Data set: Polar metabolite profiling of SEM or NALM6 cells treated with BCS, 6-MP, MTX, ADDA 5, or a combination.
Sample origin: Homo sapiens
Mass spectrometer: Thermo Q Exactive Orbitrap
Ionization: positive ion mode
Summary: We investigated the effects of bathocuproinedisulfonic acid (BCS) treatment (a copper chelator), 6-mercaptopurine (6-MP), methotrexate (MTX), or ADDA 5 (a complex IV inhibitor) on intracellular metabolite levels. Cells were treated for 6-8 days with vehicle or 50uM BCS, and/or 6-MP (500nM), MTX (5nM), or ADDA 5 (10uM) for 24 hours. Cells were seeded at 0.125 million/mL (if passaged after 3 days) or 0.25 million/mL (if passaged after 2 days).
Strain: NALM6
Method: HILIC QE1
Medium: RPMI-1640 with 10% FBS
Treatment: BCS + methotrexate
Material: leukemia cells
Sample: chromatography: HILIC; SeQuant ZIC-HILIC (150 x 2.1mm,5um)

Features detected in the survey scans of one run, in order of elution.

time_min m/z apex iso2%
5.68 300.069 4.2e5 -
5.68 428.084 1.8e5 -
5.68 185.165 1.2e5 -
5.71 415.028 7.9e4 -
5.73 804.943 2.2e5 -
5.73 410.073 2.1e5 -
5.73 134.117 1.8e5 -
5.73 116.063 7.3e4 -
5.73 485.219 7.1e4 -
5.73 304.066 6.6e4 -
5.73 198.185 6.6e4 -
5.76 240.109 6.3e5 -
5.76 116.066 2.7e5 -
5.76 123.096 1.2e5 -
5.76 211.180 1.2e5 -
5.76 484.253 6.5e4 -
5.76 812.613 5.9e4 -
5.79 116.066 3.3e5 -
5.79 242.124 3.2e5 -
5.79 146.117 1.2e5 -
5.79 336.140 1.2e5 -
5.79 204.995 8.6e4 -
5.79 169.097 8.6e4 -
5.79 703.573 6.9e4 -
5.81 166.072 7.2e5 -
5.81 393.150 3.2e5 -
5.81 199.999 7.4e4 -
5.87 197.000 6.8e5 -
5.87 181.028 4.6e5 -
5.87 199.001 3.9e5 -
5.87 165.051 3.4e5 -
5.87 519.259 2.2e5 -
5.87 228.232 1.3e5 -
5.87 200.996 1.2e5 -
5.87 173.165 9.4e4 -
5.90 159.157 5.5e5 -
5.90 228.086 2.6e5 -
5.90 146.165 1.7e5 -
5.90 397.145 1.5e5 -
5.90 158.092 1.4e5 -
5.90 140.002 1.3e5 -
5.90 154.990 9.6e4 -
5.90 306.129 8.9e4 -
5.92 242.113 2.0e5 -
5.92 364.124 1.7e5 -
5.95 277.103 7.6e5 -
5.95 271.092 6.9e5 -
5.95 387.103 5.2e5 -
5.95 452.075 4.9e5 -
5.95 361.124 4.6e5 -
5.95 228.050 4.1e5 -
5.95 261.144 3.6e5 -
5.95 415.097 3.5e5 -
5.95 358.124 3.4e5 -
5.95 476.036 3.2e5 -
5.95 350.002 3.1e5 -
5.95 786.163 2.8e5 -
5.95 424.080 2.7e5 -
5.95 286.103 2.4e5 -
5.95 474.063 2.4e5 -
5.95 380.091 2.3e5 -
5.95 328.077 2.1e5 -
5.95 391.135 2.1e5 -
5.95 297.069 1.9e5 -
5.95 217.118 1.7e5 -
5.95 228.097 1.6e5 -
5.97 199.071 4.1e5 -
5.97 403.080 3.9e5 -
5.97 325.064 3.6e5 -
5.97 425.139 3.6e5 -
5.97 438.124 3.4e5 -
5.97 343.113 2.8e5 -
5.97 371.108 2.4e5 -
5.97 512.096 2.2e5 -
5.97 187.107 2.1e5 -
5.97 328.064 2.1e5 -
5.97 186.039 2.1e5 -
5.97 605.063 1.9e5 -
5.97 151.050 1.8e5 -
5.97 573.113 1.8e5 -
5.97 311.087 1.7e5 -
5.97 315.118 1.7e5 -
5.97 419.129 1.7e5 -
5.97 455.178 1.6e5 -
5.97 298.053 1.6e5 -
5.97 482.086 1.6e5 -
5.97 279.058 1.6e5 -
5.97 297.108 1.3e5 -
5.97 417.113 1.3e5 -
6.00 213.087 5.7e5 -
6.00 431.093 5.5e5 -
6.00 75.075 4.4e5 -
6.00 124.080 4.2e5 -
6.00 242.065 4.2e5 -
6.00 229.154 4.1e5 -
6.00 117.067 3.9e5 -
6.00 241.117 3.5e5 -
6.00 317.097 3.5e5 -
6.00 640.035 3.3e5 -
6.00 329.097 3.1e5 -
6.00 228.061 3.0e5 -
6.00 272.076 2.8e5 -
6.00 227.066 2.7e5 -
6.00 233.065 2.6e5 -
6.00 433.108 2.5e5 -
6.00 248.112 2.4e5 -
6.00 124.063 2.2e5 -
6.00 539.999 2.0e5 -
6.00 341.047 1.8e5 -
6.00 244.093 1.8e5 -
6.00 324.039 1.8e5 -
6.00 333.092 1.7e5 -
6.00 320.078 1.6e5 -
6.00 275.075 1.6e5 -
6.00 302.098 1.5e5 -
6.00 542.106 1.4e5 -
6.00 147.055 1.1e5 -
6.00 167.154 1.1e5 -
6.00 367.005 1.1e5 -
6.03 124.049 4.9e5 -
6.03 344.108 4.5e5 -
6.03 155.092 4.5e5 -
6.03 146.081 4.0e5 -
6.03 120.069 3.2e5 -
6.03 168.065 2.7e5 -
6.03 124.125 2.5e5 -
6.03 317.047 1.8e5 -
6.03 299.087 1.7e5 -
6.03 335.108 1.6e5 -
6.03 388.087 1.5e5 -
6.03 202.108 1.2e5 -
6.03 150.026 1.0e5 -
6.05 161.092 2.2e5 -
6.05 341.097 1.9e5 -
6.05 378.102 1.4e5 -
6.05 357.092 1.3e5 -
6.08 124.100 8.1e5 -
6.08 231.097 7.4e5 -
6.08 319.065 7.2e5 -
6.08 116.066 6.7e5 -
6.08 116.074 5.6e5 -
6.08 289.102 5.6e5 -
6.08 690.014 5.2e5 -
6.08 158.064 4.8e5 -
6.08 124.093 4.8e5 -
6.08 211.071 4.2e5 -
6.08 116.076 4.1e5 -
6.08 258.080 4.0e5 -
6.08 195.076 4.0e5 -
6.08 377.118 3.9e5 -
6.08 120.061 3.6e5 -
6.08 384.152 3.5e5 -
6.08 289.055 3.5e5 -
6.08 379.106 3.4e5 -
6.08 347.108 3.4e5 -
6.08 304.085 2.6e5 -
6.08 390.120 2.6e5 -
6.08 121.062 2.5e5 -
6.08 120.071 2.5e5 -
6.08 215.055 2.4e5 -
6.08 414.096 2.4e5 -
6.08 362.108 2.4e5 -
6.08 396.085 2.3e5 -
6.08 403.097 2.2e5 -
6.08 183.028 2.2e5 -
6.08 165.066 2.2e5 -
6.08 190.107 2.2e5 -
6.08 411.048 2.1e5 -
6.08 302.086 2.1e5 -
6.08 178.050 2.0e5 -
6.08 389.119 2.0e5 -
6.08 385.087 2.0e5 -
6.08 334.112 2.0e5 -
6.08 223.100 1.9e5 -
6.08 285.071 1.9e5 -
6.08 157.097 1.8e5 -
6.08 332.097 1.8e5 -
6.08 220.100 1.8e5 -
6.08 140.053 1.8e5 -
6.08 375.103 1.7e5 -
6.08 405.113 1.7e5 -
6.08 367.059 1.6e5 -
6.08 572.117 1.6e5 -
6.08 234.077 1.6e5 -
6.08 778.514 1.6e5 -
6.08 399.103 1.5e5 -
6.08 188.092 1.5e5 -
6.08 303.118 1.4e5 -
6.11 230.113 7.8e5 -
6.11 259.092 7.5e5 -
6.11 261.060 7.3e5 -
6.11 174.076 6.8e5 -
6.11 102.127 6.7e5 -
6.11 156.074 6.7e5 -
6.11 321.129 6.7e5 -
6.11 142.050 6.6e5 -
6.11 130.067 6.4e5 -
6.11 146.980 5.9e5 -
6.11 279.070 4.9e5 -
6.11 169.060 4.7e5 -
